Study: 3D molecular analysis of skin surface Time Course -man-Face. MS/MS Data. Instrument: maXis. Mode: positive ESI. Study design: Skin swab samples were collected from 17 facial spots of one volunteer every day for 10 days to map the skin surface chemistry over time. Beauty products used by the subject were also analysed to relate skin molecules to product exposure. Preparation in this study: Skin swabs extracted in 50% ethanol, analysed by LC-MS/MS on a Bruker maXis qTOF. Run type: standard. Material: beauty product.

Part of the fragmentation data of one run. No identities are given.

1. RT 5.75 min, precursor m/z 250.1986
top, >60%: m/z 227.114,231.130
high, 25-60%: m/z 165.091,136.055
mid, 5-25%: m/z 152.119

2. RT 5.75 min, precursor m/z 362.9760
top, >60%: m/z 267.183,361.138,243.095,295.228,361.173,325.189,307.073
high, 25-60%: m/z 361.221,158.962,360.310,279.145,299.023,361.315

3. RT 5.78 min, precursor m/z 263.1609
top, >60%: m/z 247.237,222.189,223.183,261.127
high, 25-60%: m/z 263.160
mid, 5-25%: m/z 220.012,245.963,190.895

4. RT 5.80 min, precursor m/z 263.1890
top, >60%: m/z 261.186,261.126,135.003,233.148
high, 25-60%: m/z 156.007,247.131,207.799
mid, 5-25%: m/z 213.122

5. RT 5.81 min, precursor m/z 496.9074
top, >60%: m/z 226.953
high, 25-60%: m/z 158.962,430.906,362.928,337.111,365.133,209.111,432.858
mid, 5-25%: m/z 438.309,428.915,495.220,176.932,430.255
low, <5%: m/z 195.016

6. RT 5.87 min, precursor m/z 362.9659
top, >60%: m/z 161.045,221.096,361.167,249.148,299.068,306.272,158.960
high, 25-60%: m/z 339.217,305.249
mid, 5-25%: m/z 333.955

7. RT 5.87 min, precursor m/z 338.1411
top, >60%: m/z 235.141,219.988
high, 25-60%: m/z 335.327,270.987,273.942,333.821
mid, 5-25%: m/z 238.269

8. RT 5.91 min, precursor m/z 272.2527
top, >60%: m/z 90.052,190.100,213.058,123.117
high, 25-60%: m/z 242.928,270.058,161.801
mid, 5-25%: m/z 215.881

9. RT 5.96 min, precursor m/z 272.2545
top, >60%: m/z 272.258
high, 25-60%: m/z 113.962,134.018,233.133,270.283,257.250
mid, 5-25%: m/z 270.316

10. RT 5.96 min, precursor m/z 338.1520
top, >60%: m/z 250.173,203.066,216.029,260.957,295.990
mid, 5-25%: m/z 228.894

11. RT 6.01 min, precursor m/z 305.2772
top, >60%: m/z 204.895,303.227,163.874,305.281,259.882,303.116,303.286
high, 25-60%: m/z 280.062,235.172
mid, 5-25%: m/z 289.176,116.838

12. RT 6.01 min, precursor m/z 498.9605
top, >60%: m/z 258.189,463.242,481.527,226.948,276.172,288.915,497.302,387.258,419.240
high, 25-60%: m/z 260.097,272.137,362.923,368.790,413.275

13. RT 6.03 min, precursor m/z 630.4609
top, >60%: m/z 628.406,313.245,265.168,605.367,619.439
high, 25-60%: m/z 302.202,395.216,342.655,450.902,380.896,226.954,229.216,267.182,147.974

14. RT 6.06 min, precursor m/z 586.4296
top, >60%: m/z 584.383,505.792,226.952
high, 25-60%: m/z 487.297,574.385,561.003,562.282,309.185,575.867,117.092,249.186,254.136,584.872,249.154

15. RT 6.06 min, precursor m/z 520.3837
top, >60%: m/z 490.028,517.829,517.299,294.251,471.943,501.974,302.192,478.534,480.491,480.986,188.101,501.297,224.910,509.835

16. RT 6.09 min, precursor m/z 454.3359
top, >60%: m/z 436.752,445.013,388.233,434.489
high, 25-60%: m/z 316.184,265.167,361.330,418.809,448.936,175.037,333.199,283.176,337.111,225.166

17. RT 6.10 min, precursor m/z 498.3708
top, >60%: m/z 226.954,496.339
high, 25-60%: m/z 417.738,320.179,495.847,362.942,188.103,450.019,356.912,478.446,147.078,337.106,356.991,449.652

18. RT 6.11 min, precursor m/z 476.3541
top, >60%: m/z 133.087,188.103,359.072,395.216,414.290,196.056,465.316,466.307,276.155,457.280,437.271,473.828,172.118
high, 25-60%: m/z 473.322

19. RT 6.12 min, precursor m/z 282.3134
top, >60%: m/z 265.249
high, 25-60%: m/z 128.107,111.114,125.095,109.100,243.128,123.114,215.795,243.243,249.220,167.155,142.075,221.152,225.223

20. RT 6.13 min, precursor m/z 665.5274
top, >60%: m/z 367.274,381.300,365.135,331.701,520.206,430.916,126.870,355.182,553.794,630.387,435.676,609.734,226.954,558.794

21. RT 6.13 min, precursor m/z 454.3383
top, >60%: m/z 322.261,360.887,444.295,413.269,199.120,324.288,399.701,216.064,443.800
high, 25-60%: m/z 317.901,454.337,404.115
mid, 5-25%: m/z 292.898,289.240

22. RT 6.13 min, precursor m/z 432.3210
top, >60%: m/z 226.953
high, 25-60%: m/z 354.440
mid, 5-25%: m/z 299.181,300.938,432.323,365.207,322.266,227.953,319.226,362.928,241.784,379.201,365.131,379.228

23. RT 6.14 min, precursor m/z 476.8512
top, >60%: m/z 353.187,348.871,360.887,298.919,314.940,322.300,250.172,320.855,318.885,410.260
high, 25-60%: m/z 322.268,355.110,469.146,362.927

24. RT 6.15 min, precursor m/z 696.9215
top, >60%: m/z 226.945
high, 25-60%: m/z 613.128,408.320,424.904,370.882,399.204,223.052,322.257,220.933,360.291,693.481,693.151,625.687,538.802

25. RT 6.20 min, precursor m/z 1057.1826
top, >60%: m/z 226.954,943.985,981.311
high, 25-60%: m/z 843.197,983.406,884.389,897.765,158.962,946.038,946.827,326.908,363.211,1013.396,851.354

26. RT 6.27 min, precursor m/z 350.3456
top, >60%: m/z 194.114,282.908,348.296,258.003,144.977
high, 25-60%: m/z 309.150,348.173,335.297

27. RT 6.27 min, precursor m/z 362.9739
top, >60%: m/z 305.204,226.947,305.238,235.126,233.105
high, 25-60%: m/z 341.095,361.238,145.095

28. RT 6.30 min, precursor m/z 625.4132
top, >60%: m/z 432.853,424.908,378.323,257.920,352.895,294.237,486.138,491.935,623.241,223.094,311.933,352.305
high, 25-60%: m/z 583.968,622.333

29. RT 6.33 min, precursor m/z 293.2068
top, >60%: m/z 291.185,175.032
high, 25-60%: m/z 274.208,198.195,252.032,158.963,258.889,159.966,226.949,282.063,145.102
mid, 5-25%: m/z 158.986,274.732

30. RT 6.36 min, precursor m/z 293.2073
top, >60%: m/z 158.963,154.045
high, 25-60%: m/z 214.902,114.151,159.080,226.949,158.984,181.145,227.956,178.940,291.222,160.135,251.966,291.256

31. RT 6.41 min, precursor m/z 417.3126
top, >60%: m/z 305.249,251.029,400.843,251.070
high, 25-60%: m/z 401.157,415.234,235.123,339.176
mid, 5-25%: m/z 263.130,192.008,414.160,240.916,286.816

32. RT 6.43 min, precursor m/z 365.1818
top, >60%: m/z 226.962,347.220,226.236,303.157
high, 25-60%: m/z 158.964,363.256,299.198,333.275
mid, 5-25%: m/z 152.064

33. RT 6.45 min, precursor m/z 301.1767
top, >60%: m/z 217.004,299.198,195.911,135.049,299.167,103.954,299.109,245.080,255.238
high, 25-60%: m/z 262.122,261.121,238.886,282.284,280.822

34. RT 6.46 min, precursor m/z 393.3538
top, >60%: m/z 325.167,391.178,281.165,149.029,354.437,325.199,391.304,376.951,353.269
high, 25-60%: m/z 357.314

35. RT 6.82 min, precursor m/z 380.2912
top, >60%: m/z 78.970,285.168,377.731,378.307
high, 25-60%: m/z 158.962,243.942,245.155,378.729,304.135,265.187
mid, 5-25%: m/z 142.851

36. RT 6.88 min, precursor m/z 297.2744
top, >60%: m/z 257.242,271.773,282.311
high, 25-60%: m/z 158.977,129.098,158.961,163.112,275.254,295.221,104.883,264.281,262.167,295.153
mid, 5-25%: m/z 265.712

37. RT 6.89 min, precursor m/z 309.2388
top, >60%: m/z 283.060,216.925,307.227,268.032,271.262
high, 25-60%: m/z 306.812,307.154

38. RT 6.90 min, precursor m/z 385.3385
top, >60%: m/z 255.235,198.873,383.319,378.729,292.031,327.996,253.864,371.342,325.364,329.893
high, 25-60%: m/z 381.059

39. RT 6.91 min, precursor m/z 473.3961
top, >60%: m/z 288.932,452.263,313.742,451.929,221.199,356.721,358.135,362.923,470.408,217.110,226.954,237.107,360.888,365.345

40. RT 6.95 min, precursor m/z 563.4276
top, >60%: m/z 561.399,539.822,550.312,528.816
high, 25-60%: m/z 291.120,561.907,560.823,561.326,560.375,311.905,417.734,297.223,249.173,561.090

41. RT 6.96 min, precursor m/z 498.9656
top, >60%: m/z 497.321
high, 25-60%: m/z 226.952,496.327,374.780,495.960,294.930,484.048,219.157
mid, 5-25%: m/z 456.864,362.917,209.145,496.853,223.162,379.174

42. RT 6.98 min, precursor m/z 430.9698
top, >60%: m/z 429.322
high, 25-60%: m/z 226.953,294.934
mid, 5-25%: m/z 362.934,385.799,217.071,429.240,124.165,429.170

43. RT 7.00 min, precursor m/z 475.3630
top, >60%: m/z 472.780,473.035,473.287
high, 25-60%: m/z 462.035,461.779,462.288,473.547,472.842,280.149,473.344,251.186,427.318,429.294,409.141

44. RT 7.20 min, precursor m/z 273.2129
top, >60%: m/z 230.220,99.866,251.192,230.245,109.105,133.951,229.216
high, 25-60%: m/z 249.238,248.225,211.082,231.229,229.897,202.986,110.904

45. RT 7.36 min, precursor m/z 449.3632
top, >60%: m/z 416.280,416.777
high, 25-60%: m/z 308.224,166.090,309.192,333.196,369.297,424.264,146.095,177.114,253.202,351.708
mid, 5-25%: m/z 279.194,417.281

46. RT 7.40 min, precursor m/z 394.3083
top, >60%: m/z 353.291,391.894,167.090,210.115,355.879,164.075,392.311,204.139,226.957
high, 25-60%: m/z 248.028,392.256

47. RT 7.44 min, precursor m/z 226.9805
top, >60%: m/z 158.964
high, 25-60%: m/z 211.169,137.133,211.129,225.109
mid, 5-25%: m/z 184.209,194.130

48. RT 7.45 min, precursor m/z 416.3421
top, >60%: m/z 414.293,375.909,313.217,226.951,212.135,221.134,349.180
high, 25-60%: m/z 332.898,370.231,281.909,307.233,413.331,414.488
mid, 5-25%: m/z 414.262

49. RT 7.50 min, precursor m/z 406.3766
top, >60%: m/z 372.251,294.950,370.969,401.345,250.144,349.845,360.320,149.024,204.958,318.966
high, 25-60%: m/z 206.921,239.095,263.156,404.211

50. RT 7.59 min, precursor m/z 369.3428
top, >60%: m/z 367.245,329.224,263.117
high, 25-60%: m/z 366.127,292.104,367.140,162.804,367.438,301.213
mid, 5-25%: m/z 289.326,365.169,367.369

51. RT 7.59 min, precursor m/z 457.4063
top, >60%: m/z 439.211,299.221,455.329,388.788,444.651,409.280,457.404,415.249
high, 25-60%: m/z 455.024,387.263,386.259,437.358,431.798

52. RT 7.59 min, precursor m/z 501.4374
top, >60%: m/z 226.951,499.362
high, 25-60%: m/z 474.503,499.604,457.326,467.303,497.486,483.055,294.936,468.319,363.927,362.924,441.385,195.819

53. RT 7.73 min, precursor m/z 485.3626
top, >60%: m/z 86.881,466.392,235.803,483.298,279.818,433.249,472.257,294.946
high, 25-60%: m/z 158.964,111.042,208.888

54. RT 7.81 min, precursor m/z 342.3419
top, >60%: m/z 132.103,300.253
high, 25-60%: m/z 282.242,133.103,211.206
mid, 5-25%: m/z 301.213,110.132,90.054,301.250,123.034,284.247,213.042,274.945,274.177

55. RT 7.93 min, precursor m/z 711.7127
top, >60%: m/z 356.317
mid, 5-25%: m/z 357.321,709.488,165.167,378.294,315.854,576.324,679.423,606.891,123.118,593.336,187.160,242.926,269.952

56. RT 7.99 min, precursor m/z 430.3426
top, >60%: m/z 226.954
high, 25-60%: m/z 365.198,428.249,361.188,291.231,419.380,427.348,353.869
mid, 5-25%: m/z 337.952,427.167,371.217,427.122,428.813

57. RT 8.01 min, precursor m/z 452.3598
top, >60%: m/z 441.815,329.191,443.472,329.682,381.296,413.269,450.254,215.123,423.779,321.160,393.295
high, 25-60%: m/z 339.266,382.305,354.295

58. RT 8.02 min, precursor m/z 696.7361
top, >60%: m/z 311.293
high, 25-60%: m/z 312.295,608.352
mid, 5-25%: m/z 660.897,362.925,135.116,123.114,371.221,165.042,694.456,337.107,341.336,437.232,430.921

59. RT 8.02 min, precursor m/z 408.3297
top, >60%: m/z 406.328,360.333,406.218,206.037,205.128,250.168,371.225,344.120,361.331

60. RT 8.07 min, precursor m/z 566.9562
top, >60%: m/z 430.914,226.952,362.926
high, 25-60%: m/z 500.324,554.915,564.004,162.999,255.233,363.930,166.171,439.181,285.274,564.694
mid, 5-25%: m/z 294.944
